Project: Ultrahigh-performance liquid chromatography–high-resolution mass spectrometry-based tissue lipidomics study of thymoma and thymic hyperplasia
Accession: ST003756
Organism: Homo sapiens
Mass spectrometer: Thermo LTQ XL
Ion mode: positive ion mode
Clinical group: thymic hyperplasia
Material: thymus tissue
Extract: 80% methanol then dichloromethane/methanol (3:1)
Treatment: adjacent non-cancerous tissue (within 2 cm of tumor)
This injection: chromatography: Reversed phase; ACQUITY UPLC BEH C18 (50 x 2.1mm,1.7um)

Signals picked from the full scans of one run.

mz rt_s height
846.438 39 1.2e5
274.274 40 7.0e7
688.479 40 3.7e6
460.269 41 3.6e6
230.248 41 1.5e6
644.450 41 3.4e5
518.286 42 1.5e5
286.310 42 1.4e5
316.284 43 1.1e5
272.259 44 1.3e6
294.242 44 1.2e5
104.106 44 1.9e6
346.331 44 1.5e6
616.176 44 5.9e5
390.357 44 2.1e5
220.112 44 1.8e5
302.305 45 3.8e6
206.096 45 2.4e5
238.180 45 1.7e5
500.277 46 2.5e6
130.159 46 4.8e5
522.257 46 1.3e5
296.258 47 1.5e6
104.106 47 1.3e6
476.277 47 1.0e6
341.316 47 6.6e5
518.323 47 5.6e5
318.240 47 3.0e5
343.331 47 2.9e5
280.263 47 2.8e5
279.159 47 2.6e5
532.382 47 1.2e5
368.425 48 2.4e6
568.339 48 9.2e5
444.331 48 3.2e5
400.305 48 2.9e5
488.357 48 2.3e5
468.308 48 1.9e5
548.273 48 1.9e5
522.281 48 1.2e5
389.111 48 1.0e5
526.292 49 5.7e6
494.324 49 7.9e5
542.322 49 4.0e5
566.320 49 1.8e5
356.279 49 1.2e5
544.339 50 1.1e7
524.273 50 5.1e5
1045.623 50 4.2e5
1027.575 50 2.7e5
452.276 50 1.9e5
502.292 51 2.4e7
1003.579 51 1.7e6
298.274 51 2.2e5
1063.669 51 1.1e5
520.339 52 2.8e7
1021.625 52 1.3e6
570.353 52 3.7e5
374.362 52 2.1e5
1039.669 52 2.0e5
1029.590 52 1.5e5
478.276 52 1.2e5
284.331 52 1.1e5
979.579 53 2.9e6
330.336 53 1.3e6
997.624 53 7.9e5
300.289 53 1.9e5
108.844 53 1.5e5
478.292 53 2.4e7
528.307 53 2.4e6
955.578 53 1.4e6
1005.589 53 2.1e5
546.353 54 1.2e6
356.352 54 4.8e5
504.307 55 2.7e6
524.296 55 3.3e5
572.370 56 7.2e5
973.621 56 1.2e5
1007.606 56 1.1e5
496.339 58 1.5e7
530.322 58 5.5e6
594.374 58 1.5e5
518.321 58 1.4e5
522.354 59 1.2e7
975.639 59 1.4e5
666.432 59 1.2e5
454.292 60 1.3e6
548.369 60 4.2e5
1009.622 60 1.5e5
1001.653 60 1.2e5
704.447 60 1.1e5
480.308 61 1.2e7
352.295 61 1.2e5
463.377 61 1.2e5
959.608 61 3.1e5
506.323 62 6.8e5
326.378 62 4.2e5
402.393 62 2.0e5
121.122 62 1.1e5
358.367 63 2.3e6
280.263 64 1.7e6
559.519 64 8.5e5
650.438 64 5.3e5
297.290 65 2.9e5
482.359 66 1.5e5
532.338 66 1.3e5
526.312 67 4.4e5
808.569 67 3.1e5
102.127 68 1.8e5
328.295 68 1.6e5
460.268 69 2.2e5
432.237 69 2.0e5
558.354 69 1.1e5
354.311 70 1.2e6
399.369 70 2.8e5
237.091 70 1.1e5
104.106 72 2.0e5
511.519 72 1.3e5
256.263 73 4.6e5
376.293 73 3.6e5
537.534 74 6.2e5
524.370 75 3.2e6
304.261 76 8.9e5
563.550 76 5.8e6
282.279 76 4.5e6
299.305 76 7.2e5
585.531 76 3.9e5
508.338 77 2.6e5
482.323 78 1.4e6
104.106 80 1.7e5
340.393 80 1.0e5
678.470 87 2.5e5
102.127 88 2.0e5
466.328 91 1.0e5
102.127 92 2.2e5
836.600 93 1.8e5
132.101 95 1.2e5
356.326 95 1.0e5
382.342 97 1.1e5
177.033 97 1.1e5
102.127 101 2.4e5
118.086 101 1.0e5
132.101 103 1.2e5
788.544 104 3.1e5
790.559 105 2.5e5
567.581 107 5.3e5
284.295 108 6.0e5
310.310 109 1.3e6
619.613 109 1.2e6
593.597 109 1.1e6
327.337 109 2.3e5
391.284 112 1.8e5
102.127 112 1.6e5
456.440 113 4.3e5
102.127 114 2.0e5
177.033 116 1.1e5
132.101 117 1.1e5
102.127 118 1.9e5
368.425 124 6.5e5
102.127 128 2.4e5
102.127 131 2.8e5
177.033 132 1.1e5
118.086 136 1.0e5
102.127 141 2.6e5
102.127 150 2.7e5
118.086 153 1.0e5
132.101 153 9.9e4
102.127 154 2.8e5
177.033 156 1.2e5
118.086 161 1.0e5
102.127 163 2.8e5
774.564 169 4.7e5
772.549 173 4.5e5
484.471 176 4.0e5
338.341 176 2.3e5
675.675 176 1.9e5
649.659 176 1.2e5
177.033 180 1.2e5
102.127 181 2.5e5
102.127 184 2.5e5
177.033 184 1.2e5
774.564 187 3.4e5
102.127 190 2.7e5
816.574 197 1.2e5
177.033 200 1.2e5
118.086 200 9.9e4
772.548 201 2.8e5
102.127 203 2.5e5
102.127 204 2.6e5
102.127 206 2.5e5
415.356 206 1.1e5
462.393 215 5.9e5
417.336 215 2.2e5
102.127 219 2.8e5
177.033 219 1.2e5
102.127 221 2.7e5
177.033 230 1.2e5
102.127 231 2.8e5
118.086 234 9.9e4
102.127 235 2.9e5
102.127 237 2.8e5
177.033 239 1.1e5
102.127 240 3.0e5
670.466 240 1.0e5
698.498 241 2.3e5
177.033 244 1.1e5
774.563 245 1.0e5
102.127 247 2.9e5
448.389 248 1.0e5
429.372 250 1.2e6
556.529 250 1.8e5
391.284 250 1.2e5
447.382 250 1.1e5
492.440 250 1.1e5
431.351 256 2.9e6
476.409 257 3.5e6
504.440 257 2.5e5
802.595 261 3.2e5
512.503 266 6.1e6
800.580 266 3.2e5
102.127 266 3.1e5
102.127 272 2.8e5
538.518 273 3.8e5
462.145 275 1.0e5
802.595 277 2.9e5
177.033 277 1.1e5
102.127 278 3.1e5
102.127 280 3.0e5
436.341 280 9.8e4
800.579 286 2.5e5
544.455 289 1.4e5
780.553 291 2.6e5
675.543 298 2.3e6
102.127 303 2.9e5
830.569 307 2.9e5
102.127 307 2.4e5
701.559 308 4.1e6
102.127 312 2.6e5
102.127 316 2.9e5
177.033 317 1.1e5
102.127 318 2.9e5
102.127 326 3.4e5
826.594 326 1.5e5
730.538 327 1.7e6
536.503 328 4.7e5
102.127 328 3.2e5
677.558 330 2.3e5
237.091 332 2.0e5
311.013 332 1.7e5
177.033 332 1.4e5
806.570 333 5.6e6
756.554 334 2.5e6
832.583 335 1.6e5
118.086 335 1.1e5
584.560 335 1.1e5
102.127 336 3.6e5
780.554 339 2.2e6
689.559 343 3.4e6
102.127 343 2.8e5
876.560 344 1.0e6
121.122 346 1.1e5
902.576 349 6.4e5
782.570 351 5.7e6
102.127 352 2.2e5
540.534 357 5.0e6
102.127 359 2.6e5
102.127 361 2.5e5
102.127 363 2.7e5
719.569 365 1.4e5
536.164 366 6.6e5
878.575 366 2.0e5
102.127 368 2.6e5
240.268 371 1.1e5
760.512 372 3.3e5
744.554 375 6.4e5
740.522 375 1.4e5
806.570 378 3.8e6
121.122 379 1.0e5
770.568 382 1.4e5
121.122 382 1.0e5
576.548 382 9.8e4
832.584 383 4.2e5
102.127 383 2.6e5
102.127 385 2.7e5
177.033 386 1.0e5
102.127 390 2.6e5
703.542 395 1.6e5
703.576 398 3.4e7
706.538 398 1.7e6
704.599 398 1.0e5
703.605 401 2.1e5
703.603 405 1.2e5
764.522 405 1.7e5
782.532 408 1.0e5
732.554 409 5.1e6
782.571 410 2.4e7
729.591 410 2.4e6
808.585 415 6.6e6
102.127 418 1.7e5
121.122 419 1.3e5
538.518 421 1.5e5
834.598 426 2.8e5
168.462 426 1.0e5
168.573 427 1.3e5
758.570 429 6.9e7
168.462 429 2.3e5
168.573 429 2.2e5
758.674 431 1.0e5
759.609 432 1.4e5
758.538 434 4.2e5
759.599 434 2.2e5
784.557 434 1.1e5
836.541 435 3.1e5
758.608 435 2.9e5
758.637 437 1.3e5
784.584 437 1.6e7
740.524 440 9.6e5
784.613 442 1.2e5
792.587 443 1.3e5
705.591 445 5.8e6
766.537 446 5.6e5
818.603 448 9.8e4
808.585 449 1.1e6
798.599 450 3.1e5
102.127 451 1.5e5
796.582 451 1.0e5
744.553 451 1.0e5
904.592 452 4.6e6
810.600 452 1.6e6
100.512 452 2.7e5
100.623 452 1.4e5
102.127 458 1.6e5
720.554 460 9.6e5
717.590 462 1.6e6
716.523 463 1.9e6
762.528 464 3.0e5
746.570 468 9.1e5
812.543 468 8.1e5
742.539 469 1.0e6
102.127 469 1.7e5
838.558 471 2.4e5
796.585 472 7.0e5
774.600 473 8.8e5
880.590 473 2.3e5
610.184 477 1.6e6
800.614 477 1.0e5
102.127 479 2.1e5
766.538 479 1.7e5
568.565 481 7.3e5
102.127 482 2.0e5
768.591 483 2.5e6
756.554 484 3.4e5
718.573 484 1.1e5
102.127 485 1.9e5
794.606 486 2.6e6
121.122 486 1.2e5
782.568 490 1.3e5
788.544 491 3.0e6
772.586 496 2.3e6
102.127 497 1.9e5
834.601 499 2.4e6
810.601 499 1.6e6
102.127 499 2.1e5
708.512 507 2.6e6
680.480 507 1.6e6
663.453 507 1.5e5
102.127 508 2.1e5
744.591 509 3.8e6
121.122 509 1.2e5
732.554 511 2.6e5
770.606 512 2.2e6
102.127 513 2.3e5
177.033 516 9.9e4
102.127 518 2.2e5
583.576 520 1.6e5
538.518 522 6.6e5
814.558 526 5.0e5
734.602 527 1.9e5
734.549 528 3.1e5
734.594 528 2.4e5
734.536 528 2.1e5
735.595 528 1.1e5
734.571 530 3.0e7
731.608 531 7.2e6
760.547 534 1.6e5
761.621 535 1.0e5
792.551 537 2.7e5
760.586 538 4.1e7
760.636 540 1.0e5
763.592 541 6.2e5
760.611 542 2.5e5
761.611 542 1.3e5
760.540 542 1.0e5
810.601 543 1.7e7
760.556 544 2.5e5
836.615 545 7.0e5
757.624 547 1.1e6
810.638 548 1.1e5
783.636 549 2.7e5
634.539 549 2.1e5
